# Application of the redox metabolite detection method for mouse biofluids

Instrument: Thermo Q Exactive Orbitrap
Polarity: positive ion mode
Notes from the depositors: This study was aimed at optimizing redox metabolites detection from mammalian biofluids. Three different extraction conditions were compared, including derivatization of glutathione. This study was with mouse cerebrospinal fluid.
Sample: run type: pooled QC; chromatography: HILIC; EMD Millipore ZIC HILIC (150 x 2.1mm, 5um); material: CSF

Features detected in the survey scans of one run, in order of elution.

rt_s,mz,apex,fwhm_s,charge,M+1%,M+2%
339,852.794,2.1e4,15,-,-,-
339,221.074,2.0e4,12,-,-,-
339,137.096,1.9e4,15,-,-,-
340,456.917,4.3e4,55,-,-,-
342,441.946,6.7e4,72,-,-,-
342,285.200,4.0e4,95,-,-,-
342,185.165,3.6e4,58,-,-,-
342,167.154,3.0e4,33,-,-,-
342,322.258,2.5e4,54,-,-,-
342,212.164,2.3e4,25,-,-,-
342,816.929,2.2e4,13,-,-,-
342,629.553,2.1e4,30,-,-,-
342,686.199,2.1e4,28,-,-,-
343,239.102,4.1e4,22,-,-,-
343,449.293,3.5e4,73,-,-,-
343,759.220,3.3e4,158,-,-,-
343,273.253,3.1e4,85,-,-,-
343,600.467,2.9e4,33,-,-,-
343,160.120,2.8e4,43,-,-,-
343,158.045,2.7e4,16,-,-,-
343,256.175,2.7e4,27,-,-,-
343,416.001,2.5e4,9,-,-,-
343,139.075,2.5e4,85,-,-,-
343,654.565,2.3e4,37,-,-,-
343,444.404,2.0e4,16,-,-,-
343,238.180,1.8e4,12,-,-,-
345,168.138,2.6e4,27,-,-,-
346,128.953,8.3e4,36,-,-,-
346,149.064,2.2e4,22,-,-,-
348,712.642,3.1e4,36,-,-,-
348,448.350,2.6e4,24,-,-,-
348,138.091,2.6e4,19,-,-,-
348,122.096,2.4e4,39,-,-,-
348,154.086,1.8e4,10,-,-,-
349,417.376,3.5e4,25,-,-,-
349,341.218,2.5e4,7,-,-,-
349,196.126,2.5e4,9,-,-,-
349,186.076,2.4e4,27,-,-,-
349,288.253,2.4e4,12,-,-,-
349,240.078,2.4e4,12,-,-,-
349,156.102,2.4e4,12,-,-,-
349,332.999,2.1e4,25,-,-,-
349,540.446,2.1e4,16,-,-,-
351,462.925,4.5e4,57,-,-,-
351,107.070,3.1e4,111,-,-,-
351,155.118,2.8e4,142,-,-,-
351,240.180,2.5e4,58,-,-,-
351,294.263,2.5e4,30,-,-,-
351,376.305,2.2e4,13,-,-,-
351,205.137,2.1e4,15,-,-,-
351,120.044,2.1e4,13,-,-,-
352,426.209,3.1e4,36,-,-,-
352,129.105,2.9e4,10,-,-,-
352,122.060,2.8e4,28,-,-,-
352,123.080,2.5e4,25,-,-,-
352,417.237,2.2e4,12,-,-,-
354,193.159,2.5e4,21,-,-,-
354,142.086,2.1e4,6,-,-,-
355,218.113,6.6e4,22,-,-,-
355,213.196,2.9e4,15,-,-,-
355,144.175,2.8e4,58,-,-,-
355,225.196,2.7e4,151,-,-,-
355,269.124,2.7e4,22,-,-,-
355,279.180,2.5e4,25,-,-,-
355,111.117,1.8e4,31,-,-,-
357,259.092,5.5e4,33,-,-,-
357,239.102,4.0e4,15,-,-,-
357,211.180,4.0e4,72,-,-,-
357,422.337,3.9e4,279,-,-,-
357,752.513,3.8e4,43,-,-,-
357,471.104,3.2e4,45,-,-,-
357,202.119,3.1e4,12,-,-,-
357,334.338,3.0e4,7,-,-,-
357,314.146,2.9e4,25,-,-,-
357,496.420,2.7e4,30,-,-,-
357,220.118,2.6e4,9,-,-,-
357,527.434,2.6e4,18,-,-,-
357,228.207,2.3e4,30,-,-,-
357,557.245,2.2e4,9,-,-,-
357,483.408,2.1e4,31,-,-,-
357,127.075,2.0e4,15,-,-,-
357,190.082,1.8e4,9,-,-,-
358,195.038,4.1e4,18,-,-,-
358,252.123,3.0e4,61,-,-,-
358,185.117,2.5e4,45,-,-,-
358,284.294,2.0e4,13,-,-,-
360,127.073,6.5e4,15,-,-,-
360,736.943,2.8e4,9,-,-,-
360,193.122,2.6e4,138,-,-,-
360,242.284,2.5e4,9,-,-,-
360,72.081,2.1e4,38,-,-,-
361,175.071,3.3e4,18,-,-,-
361,685.202,3.1e4,192,-,-,-
361,475.952,3.0e4,48,-,-,-
361,307.043,2.8e4,19,-,-,-
361,497.934,2.2e4,18,-,-,-
361,156.102,2.2e4,10,-,-,-
361,272.258,2.1e4,33,-,-,-
361,280.162,2.0e4,24,-,-,-
363,632.970,4.1e4,22,-,-,-
363,654.951,3.4e4,24,-,-,-
363,459.975,3.3e4,30,-,-,-
363,300.201,2.4e4,54,-,-,-
363,230.175,2.2e4,18,-,-,-
363,217.082,2.1e4,15,-,-,-
364,157.061,5.2e4,21,-,-,-
364,237.169,3.5e4,177,-,-,-
364,432.105,2.8e4,6,-,-,-
364,214.191,2.6e4,19,-,-,-
364,332.005,2.5e4,24,-,-,-
364,256.175,2.4e4,18,-,-,-
366,407.184,2.3e4,7,-,-,-
366,317.149,2.2e4,20,-,-,-
367,493.349,2.9e4,55,-,-,-
367,123.080,1.9e4,20,-,-,-
369,155.054,6.0e4,20,-,-,-
369,524.042,4.3e4,13,-,-,-
369,142.035,3.5e4,25,-,-,-
369,218.987,3.3e4,30,-,-,-
369,222.055,3.1e4,15,-,-,-
369,206.077,2.8e4,19,-,-,-
369,279.046,2.8e4,29,-,-,-
369,278.087,2.7e4,30,-,-,-
369,295.023,2.1e4,15,-,-,-
370,198.087,7.8e4,7,-,-,-
370,806.940,6.9e4,12,1,36,-
370,170.165,4.8e4,38,-,-,-
370,404.961,4.0e4,6,-,-,-
370,168.011,3.9e4,10,-,-,-
370,167.048,3.8e4,13,-,-,-
370,233.174,3.7e4,326,-,-,-
370,129.139,3.4e4,66,-,-,-
370,142.050,3.4e4,60,-,-,-
370,116.107,3.4e4,44,-,-,-
370,158.012,3.3e4,21,-,-,-
370,124.024,2.9e4,21,-,-,-
370,360.977,2.9e4,40,-,-,-
370,233.113,2.5e4,9,-,-,-
370,131.085,2.4e4,63,-,-,-
370,199.039,1.7e4,12,-,-,-
372,241.079,8.4e4,9,-,-,-
372,174.076,7.3e4,27,-,-,-
372,140.002,7.2e4,21,-,-,-
372,277.102,4.9e4,41,-,-,-
372,348.994,4.8e4,6,-,-,-
372,510.311,2.9e4,58,-,-,-
372,252.123,2.9e4,83,-,-,-
372,250.051,2.4e4,13,-,-,-
372,75.093,2.2e4,18,-,-,-
372,191.128,1.9e4,7,-,-,-
373,293.074,6.3e4,6,-,-,-
373,358.124,5.7e4,9,-,-,-
373,273.071,5.5e4,9,-,-,-
373,156.065,5.1e4,29,-,-,-
373,230.066,5.0e4,6,-,-,-
373,253.079,3.6e4,17,-,-,-
373,602.995,3.2e4,14,-,-,-
373,213.087,2.7e4,20,-,-,-
373,193.134,2.1e4,15,-,-,-
373,196.126,2.0e4,14,-,-,-
375,127.050,4.4e4,14,-,-,-
375,88.022,2.2e4,14,-,-,-
375,180.159,2.0e4,36,-,-,-
376,109.063,9.6e4,12,-,-,-
376,104.053,4.9e4,12,-,-,-
376,140.044,4.2e4,11,-,-,-
378,312.120,7.8e4,11,-,-,-
378,157.071,3.6e4,8,-,-,-
378,84.044,2.9e4,23,-,-,-
378,185.056,2.3e4,11,-,-,-
378,159.092,2.1e4,8,-,-,-
378,326.378,2.1e4,14,-,-,-
378,195.138,1.9e4,33,-,-,-
378,155.075,1.8e4,6,-,-,-
378,121.101,1.8e4,18,-,-,-
379,129.066,5.6e4,21,-,-,-
379,142.097,4.5e4,14,-,-,-
379,171.076,4.5e4,14,-,-,-
379,566.942,4.3e4,11,-,-,-
379,176.038,4.3e4,14,-,-,-
379,186.149,3.7e4,286,-,-,-
379,214.191,2.4e4,24,-,-,-
379,142.086,2.3e4,14,-,-,-
379,118.065,2.1e4,23,-,-,-
379,143.118,2.0e4,12,-,-,-
381,189.039,9.9e4,12,-,-,-
381,194.048,7.1e4,11,-,-,-
381,234.144,7.1e4,12,-,-,-
381,191.111,4.0e4,35,-,-,-
381,74.098,3.4e4,24,-,-,-
381,146.060,3.1e4,12,-,-,-
381,464.143,3.0e4,59,-,-,-
381,333.092,2.8e4,9,-,-,-
381,99.055,2.1e4,38,-,-,-
382,318.950,8.6e4,11,-,-,-
382,154.050,3.1e4,81,-,-,-
382,197.154,2.5e4,75,-,-,-
382,127.112,2.4e4,20,-,-,-
382,340.971,1.9e4,9,-,-,-
382,377.326,1.7e4,9,-,-,-
